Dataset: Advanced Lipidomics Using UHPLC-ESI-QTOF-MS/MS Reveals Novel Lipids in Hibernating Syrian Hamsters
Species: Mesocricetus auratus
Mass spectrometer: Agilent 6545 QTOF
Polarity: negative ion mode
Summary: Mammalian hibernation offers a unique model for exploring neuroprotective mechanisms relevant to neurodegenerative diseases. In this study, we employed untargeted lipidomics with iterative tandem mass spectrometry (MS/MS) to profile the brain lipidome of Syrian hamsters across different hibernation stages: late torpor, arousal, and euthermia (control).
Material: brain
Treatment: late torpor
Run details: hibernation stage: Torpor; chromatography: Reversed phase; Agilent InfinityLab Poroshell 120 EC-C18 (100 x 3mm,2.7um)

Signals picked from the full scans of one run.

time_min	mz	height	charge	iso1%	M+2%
3.45	634.372	1.8e3	1	45	-
3.45	338.267	1.6e3	-	-	-
3.45	842.483	1.4e3	1	63	-
3.46	888.521	1.6e3	1	49	-
3.46	884.493	1.6e3	-	-	-
3.46	353.270	1.3e3	-	-	-
3.46	519.280	1.1e3	-	-	-
3.47	610.371	6.6e3	1	39	10
3.47	534.327	5.1e3	1	40	10
3.47	670.331	3.5e3	1	29	-
3.47	516.338	1.7e3	-	-	-
3.47	660.349	1.5e3	-	-	-
3.47	684.388	1.2e3	1	57	-
3.47	900.517	1.0e3	-	-	-
3.47	614.323	9.9e2	-	-	-
3.47	669.362	9.8e2	-	-	-
3.47	890.502	9.7e2	-	-	-
3.48	588.328	5.4e3	1	43	-
3.48	403.317	4.3e3	1	26	-
3.48	578.346	4.0e3	1	38	15
3.48	560.335	3.7e3	1	29	-
3.48	406.292	1.6e3	-	-	-
3.48	752.333	1.4e3	-	-	-
3.48	447.311	1.2e3	-	-	-
3.48	585.327	1.1e3	-	-	-
3.49	700.418	1.2e3	1	43	-
3.50	868.497	1.6e3	-	-	-
3.50	816.468	1.6e3	1	42	-
3.50	297.279	1.2e3	-	-	-
3.50	327.289	1.1e3	-	-	-
3.52	586.513	2.4e3	1	30	-
3.52	424.273	1.8e3	-	-	-
3.52	698.404	1.7e3	1	47	-
3.52	611.525	1.7e3	-	-	-
3.52	440.284	9.9e2	-	-	-
3.53	319.231	3.7e3	1	18	-
3.53	413.234	3.5e3	1	26	-
3.53	351.251	1.9e3	-	-	-
3.53	355.284	1.2e3	-	-	-
3.53	626.383	1.2e3	-	-	-
3.53	329.269	1.1e3	-	-	-
3.53	608.356	9.7e2	-	-	-
3.53	856.495	9.6e2	-	-	-
3.53	395.279	7.0e3	-	-	-
3.53	644.315	6.8e3	1	29	-
3.53	707.545	5.0e3	1	37	-
3.53	391.232	4.0e3	1	27	-
3.53	325.274	4.0e3	1	22	-
3.53	396.279	3.9e3	-	-	-
3.53	422.274	3.7e3	-	-	-
3.53	726.318	3.5e3	1	31	-
3.53	374.275	3.5e3	-	-	-
3.53	409.242	3.3e3	1	28	38
3.53	667.532	2.8e3	1	37	-
3.53	355.267	2.1e3	-	-	-
3.53	394.282	1.9e3	-	-	-
3.53	666.297	1.6e3	1	32	-
3.53	687.538	1.6e3	1	51	-
3.53	659.546	1.6e3	1	48	-
3.53	487.326	1.4e3	-	-	-
3.53	588.314	1.3e3	-	-	-
3.53	872.521	1.2e3	-	-	-
3.53	983.607	1.1e3	-	-	-
3.53	706.547	1.1e3	-	-	-
3.53	961.624	1.1e3	1	74	-
3.53	502.290	1.0e3	-	-	-
3.53	748.300	1.0e3	-	-	-
3.54	423.271	8.0e3	-	-	-
3.54	585.509	6.4e3	-	-	-
3.54	441.277	2.3e3	1	25	-
3.54	808.321	1.9e3	-	-	-
3.54	312.172	1.7e3	-	-	-
3.54	449.257	1.5e3	1	33	-
3.54	530.271	1.0e3	-	-	-
3.54	327.181	9.8e2	-	-	-
3.55	613.540	4.4e3	1	43	-
3.55	527.358	3.3e3	1	32	-
3.55	608.392	2.4e3	1	45	-
3.55	1024.041	2.3e3	-	-	-
3.55	803.434	1.5e3	1	79	-
3.55	421.277	1.3e3	-	-	-
3.55	538.446	1.2e3	-	-	-
3.55	503.313	1.2e3	-	-	-
3.56	531.269	1.3e3	-	-	-
3.56	567.390	1.0e3	-	-	-
3.57	435.287	5.9e3	1	23	-
3.57	431.316	2.3e3	-	-	-
3.58	694.429	1.2e3	-	-	-
3.58	692.413	9.6e2	-	-	-
3.58	475.341	4.1e3	1	34	-
3.59	931.516	1.6e3	1	90	-
3.59	372.311	1.2e3	-	-	-
3.60	373.307	7.4e3	1	23	-
3.60	398.328	1.0e3	-	-	-
3.62	509.347	2.3e3	-	-	-
3.62	534.320	1.5e3	-	-	-
3.62	708.444	1.1e3	1	45	-
3.63	467.335	2.5e3	-	-	-
3.63	433.331	2.0e3	1	29	-
3.63	410.327	1.5e3	-	-	-
3.63	945.497	1.2e3	1	71	-
3.63	732.446	1.2e3	1	64	-
3.63	491.337	6.7e3	1	29	-
3.63	357.279	2.2e3	1	27	-
3.63	477.357	1.8e3	1	30	-
3.63	588.328	1.5e3	1	33	-
3.63	790.521	1.3e3	-	-	-
3.63	608.356	1.1e3	-	-	-
3.63	878.504	9.6e2	-	-	-
3.66	604.397	3.1e3	1	44	-
3.66	622.372	1.0e3	-	-	-
3.67	592.361	3.8e3	1	32	-
3.68	424.306	4.0e3	1	30	-
3.68	639.556	1.6e3	1	48	-
3.68	611.524	1.5e3	1	48	-
3.68	588.366	9.6e2	-	-	-
3.68	391.261	2.0e3	-	-	-
3.68	513.344	1.9e3	-	-	-
3.68	401.289	1.1e3	-	-	-
3.68	449.287	1.0e3	-	-	-
3.69	417.321	5.1e3	-	-	-
3.69	375.290	3.9e3	1	25	-
3.70	606.377	2.8e3	1	43	16
3.70	530.325	1.8e3	-	-	-
3.70	523.363	1.2e3	-	-	-
3.71	532.340	1.9e3	1	41	-
3.71	580.362	1.7e3	1	45	-
3.72	630.377	6.9e3	1	35	-
3.72	242.176	2.1e3	-	-	-
3.72	712.380	1.2e3	1	51	-
3.72	493.352	6.3e3	1	31	-
3.72	499.363	1.6e3	1	39	-
3.72	880.509	1.3e3	-	-	-
3.72	644.393	1.2e3	-	-	-
3.73	117.019	1.1e3	-	-	-
3.74	562.351	1.0e3	-	-	-
3.75	399.322	2.3e3	1	29	-
3.75	544.341	1.1e3	-	-	-
3.76	594.376	1.4e3	-	-	-
3.76	904.550	1.2e3	1	60	-
3.77	417.331	6.7e3	1	23	-
3.77	441.321	1.7e3	-	-	-
3.77	746.460	1.5e3	1	59	-
3.78	587.379	1.7e3	-	-	-
3.81	950.531	1.8e3	-	-	-
3.82	870.512	2.2e3	-	-	-
3.82	416.336	1.3e3	-	-	-
3.82	282.279	1.2e3	-	-	-
3.82	475.342	5.5e3	1	37	-
3.82	402.322	2.6e3	-	-	-
3.82	886.540	1.6e3	-	-	-
3.83	512.323	1.3e3	-	-	-
3.83	630.419	1.2e3	1	48	-
3.84	509.348	6.1e3	1	36	-
3.84	449.326	1.8e3	1	37	-
3.84	431.316	1.5e3	1	35	-
3.84	485.303	1.4e3	-	-	-
3.84	726.396	1.1e3	-	-	-
3.85	644.393	6.6e3	1	41	12
3.85	491.337	4.7e3	1	30	-
3.85	477.357	2.4e3	1	32	-
3.85	424.306	1.2e3	-	-	-
3.85	721.487	1.1e3	1	50	-
3.85	930.566	9.6e2	-	-	-
3.86	643.405	9.9e2	-	-	-
3.87	511.016	9.8e2	-	-	-
3.87	415.319	5.1e3	1	27	-
3.87	546.317	2.2e3	1	44	-
3.87	515.351	1.5e3	1	38	-
3.87	578.349	1.1e3	-	-	-
3.88	468.282	3.5e3	-	-	-
3.88	628.320	1.8e3	-	-	-
3.88	632.392	1.4e3	1	55	-
3.88	455.337	1.3e3	1	44	-
3.88	513.378	1.3e3	1	52	-
3.88	529.387	1.3e3	1	31	-
3.89	949.529	3.4e3	-	-	-
3.90	413.305	3.1e3	1	34	-
3.91	931.518	3.6e3	1	63	-
3.91	242.176	3.2e3	-	-	-
3.91	866.575	2.1e3	1	52	26
3.91	948.578	9.8e2	-	-	-
3.91	804.537	9.6e2	-	-	-
3.92	157.123	2.0e3	-	-	-
3.92	864.518	1.4e3	-	-	-
3.92	941.003	4.2e3	-	-	-
3.92	882.569	2.8e3	1	53	-
3.92	898.506	1.7e3	-	-	-
3.92	321.279	1.4e3	-	-	-
3.93	363.291	3.3e3	1	18	-
3.93	599.524	1.0e3	-	-	-
3.93	437.288	9.6e2	-	-	-
3.94	469.299	1.5e3	-	-	-
3.94	882.511	1.3e3	1	64	-
3.95	862.508	4.9e3	-	-	-
3.97	529.273	6.4e3	1	33	-
3.97	391.261	3.5e3	-	-	-
3.97	421.298	2.4e3	1	33	53
3.97	393.267	1.6e3	1	31	-
3.97	487.261	1.6e3	-	-	-
3.97	536.337	1.2e3	-	-	-
3.97	473.266	1.2e3	-	-	-
3.97	917.531	1.1e3	-	-	-
3.97	589.517	8.0e3	1	44	-
3.97	703.573	6.5e3	1	51	-
3.97	689.557	5.7e3	1	47	-
3.97	671.520	5.5e3	1	44	11
3.97	1204.264	4.3e3	1	38	-
3.97	611.276	3.6e3	1	34	-
3.97	753.523	3.4e3	1	40	-
3.97	349.273	2.8e3	-	-	-
3.97	368.242	2.8e3	-	-	-
3.97	863.511	2.7e3	-	-	-
3.97	835.525	2.3e3	1	60	25
3.97	281.470	2.2e3	-	-	-
3.97	405.261	1.4e3	-	-	-
3.97	569.265	1.2e3	-	-	-
3.97	323.257	1.2e3	-	-	-
3.97	737.483	1.1e3	1	55	-
3.97	735.609	9.8e2	-	-	-
3.98	717.603	5.6e3	1	54	-
3.98	719.618	4.5e3	1	43	-
3.98	479.373	3.8e3	1	32	-
3.98	509.432	2.8e3	1	38	-
3.98	847.516	2.7e3	-	-	-
3.98	341.223	1.2e3	-	-	-
3.98	731.603	1.1e3	1	51	49
3.98	390.264	1.1e3	-	-	-
3.99	433.331	7.6e3	1	32	-
3.99	613.375	2.2e3	-	-	-
3.99	693.278	1.6e3	1	38	-
3.99	590.383	1.2e3	1	49	-
3.99	380.255	1.2e3	-	-	-
3.99	811.629	1.2e3	1	60	-
4.00	587.380	6.1e3	1	35	-
4.00	610.577	5.2e3	-	-	-
4.00	475.342	3.2e3	1	38	-
4.00	590.354	2.2e3	1	29	-
4.00	888.555	1.6e3	-	-	-
4.00	395.265	1.2e3	-	-	-
4.01	611.575	7.5e3	1	37	9
4.01	614.381	2.3e3	1	42	-
4.02	705.576	1.6e3	-	-	-
4.02	951.538	1.1e3	-	-	-
4.02	326.306	9.8e2	-	-	-
4.02	933.532	2.2e3	1	63	39
4.03	527.394	1.4e3	-	-	-
4.03	589.403	9.9e2	-	-	-
4.04	553.373	1.3e3	-	-	-
4.04	239.237	1.1e3	-	-	-
4.04	333.280	9.9e2	-	-	-
4.05	445.328	1.4e3	-	-	-
4.05	848.561	1.1e3	1	60	-
4.05	318.279	1.1e3	-	-	-
4.05	890.537	1.0e3	1	51	-
4.07	670.408	1.4e3	1	43	-
4.07	429.321	1.0e3	-	-	-
4.08	717.569	4.2e3	1	46	23
4.08	729.588	2.4e3	1	55	-
4.08	545.369	2.2e3	1	24	-
4.09	407.269	4.1e3	1	27	-
4.09	491.357	3.3e3	1	31	-
4.09	715.572	2.9e3	1	56	-
4.09	473.286	2.8e3	1	34	-
4.09	555.288	2.1e3	1	31	-
4.09	619.566	1.2e3	-	-	-
4.09	864.555	1.2e3	1	50	-
4.09	417.277	1.1e3	-	-	-
4.09	375.289	1.0e3	-	-	-
4.09	858.513	9.8e2	-	-	-
4.10	884.524	1.2e3	1	45	-
4.10	517.298	1.2e3	-	-	-
4.10	637.290	1.1e3	-	-	-
4.10	394.258	1.0e3	-	-	-
4.12	412.343	5.1e3	1	35	-
4.12	571.383	1.2e3	1	48	-
4.12	509.347	3.8e3	1	34	-
4.12	628.398	2.2e3	1	31	-
4.13	508.342	3.0e3	-	-	-
4.14	112.985	6.6e3	-	-	-
4.14	844.497	4.2e3	1	54	-
4.15	265.253	2.3e3	-	-	-
4.15	375.268	1.1e3	-	-	-
4.15	385.294	1.0e3	-	-	-
4.16	483.368	1.1e3	-	-	-
4.17	667.587	3.2e3	1	57	-
4.18	419.262	1.6e3	1	35	-
4.18	402.307	1.5e3	-	-	-
4.19	534.356	7.4e3	1	42	11
4.19	403.304	5.7e3	1	40	51
4.19	423.309	4.0e3	1	44	82
4.19	616.359	1.3e3	1	38	-
4.20	550.351	1.2e3	-	-	-
4.20	763.606	1.1e3	1	39	-
4.20	422.313	1.1e3	-	-	-
4.22	653.426	1.6e3	1	61	50
4.22	559.383	1.2e3	-	-	-
4.22	656.403	9.7e2	-	-	-
4.23	495.366	3.5e3	-	-	-
4.23	684.424	1.8e3	1	46	-
4.24	383.316	2.0e3	-	-	-
4.24	889.508	1.3e3	-	-	-
4.24	465.356	1.0e3	-	-	-
4.25	297.279	6.5e3	1	22	-
4.25	415.314	3.2e3	1	27	-
4.25	501.342	1.8e3	1	41	-
4.25	519.353	1.2e3	-	-	-
4.25	503.357	1.0e3	-	-	-
4.26	468.281	4.8e3	-	-	-
4.26	355.321	4.0e3	1	22	-
4.26	521.274	2.1e3	-	-	-
4.26	519.281	1.6e3	-	-	-
4.27	340.285	1.6e3	-	-	-
4.27	411.285	1.1e3	-	-	-
4.27	496.328	1.1e3	-	-	-
4.27	395.313	2.5e3	-	-	-
4.27	381.336	2.1e3	-	-	-
4.28	547.383	1.4e3	-	-	-
4.29	515.358	6.7e3	1	37	10
4.29	469.306	5.4e3	1	27	-
4.29	438.276	1.8e3	-	-	-
4.30	558.302	1.1e3	-	-	-
4.31	419.263	7.1e3	1	27	8
4.31	387.025	3.4e3	-	-	-
4.31	786.500	3.2e3	1	54	49
4.31	836.508	3.0e3	1	58	-
4.31	439.270	2.1e3	-	-	-
4.31	508.353	1.9e3	-	-	-
4.31	872.527	1.8e3	1	51	-
4.31	593.019	1.8e3	-	-	-
4.31	913.510	1.3e3	1	58	-
4.31	523.339	1.3e3	-	-	-
4.31	487.268	1.1e3	-	-	-
4.31	353.204	1.0e3	-	-	-
4.32	846.514	6.4e3	1	48	24
4.32	402.307	5.7e3	-	-	-
4.32	828.503	4.5e3	1	44	-
4.32	450.305	4.4e3	-	-	-
4.32	722.598	4.1e3	-	-	-
4.32	265.147	4.0e3	-	-	-
4.32	422.313	3.9e3	-	-	-
4.32	763.608	3.6e3	1	47	-
4.32	743.602	3.5e3	1	50	-
4.32	840.534	2.7e3	1	43	-
4.32	838.521	2.7e3	1	54	-
4.32	469.027	2.6e3	-	-	-
4.32	383.300	2.6e3	-	-	-
4.32	810.496	2.4e3	1	52	-
4.32	511.016	2.3e3	-	-	-
4.32	858.544	2.3e3	1	52	-
4.32	826.489	2.3e3	1	59	-
4.32	414.584	2.1e3	-	-	-
4.32	457.226	1.9e3	-	-	-
4.32	309.173	1.9e3	-	-	-
4.32	915.524	1.9e3	1	49	-
4.32	223.020	1.8e3	-	-	-
4.32	559.299	1.6e3	-	-	-
4.32	414.990	1.5e3	-	-	-
4.32	893.538	1.5e3	1	65	-
4.32	790.519	1.5e3	-	-	-
4.32	429.014	1.4e3	-	-	-
4.32	449.308	1.4e3	-	-	-
4.32	427.017	1.4e3	-	-	-
4.32	804.507	1.3e3	-	-	-
4.32	888.555	1.2e3	1	53	-
4.32	842.548	1.2e3	1	71	-
4.32	808.480	1.2e3	-	-	-
4.32	871.516	1.2e3	-	-	-
4.32	445.314	1.2e3	-	-	-
4.32	183.005	1.1e3	-	-	-
4.32	868.525	1.1e3	-	-	-
4.32	461.271	9.9e2	-	-	-
4.32	900.523	9.7e2	-	-	-
4.32	319.230	6.4e3	-	-	-
4.32	297.152	5.4e3	1	18	-
4.32	854.518	5.1e3	1	47	-
4.32	856.531	2.8e3	-	-	-
4.32	874.543	2.7e3	1	45	27
4.32	796.511	2.6e3	1	57	-
4.32	832.529	2.3e3	1	48	-
4.32	305.022	2.3e3	-	-	-
4.32	933.533	2.0e3	1	56	31
4.32	931.518	1.7e3	1	69	-
4.32	479.371	1.6e3	-	-	-
4.32	715.609	1.6e3	1	51	-
4.32	852.505	1.5e3	1	50	-
4.32	774.524	1.4e3	1	64	-
4.32	899.525	1.2e3	1	90	-
4.32	485.307	1.2e3	-	-	-
4.32	801.491	1.2e3	-	-	-
4.32	675.021	1.1e3	-	-	-
4.32	637.430	1.1e3	-	-	-
4.32	345.015	1.1e3	-	-	-
4.32	282.956	1.1e3	-	-	-
4.33	477.288	2.6e3	1	42	-
4.33	950.532	1.7e3	1	47	-
4.33	123.968	1.7e3	-	-	-
4.33	615.547	1.2e3	-	-	-
4.33	791.512	1.1e3	-	-	-
4.34	437.273	6.4e3	-	-	-
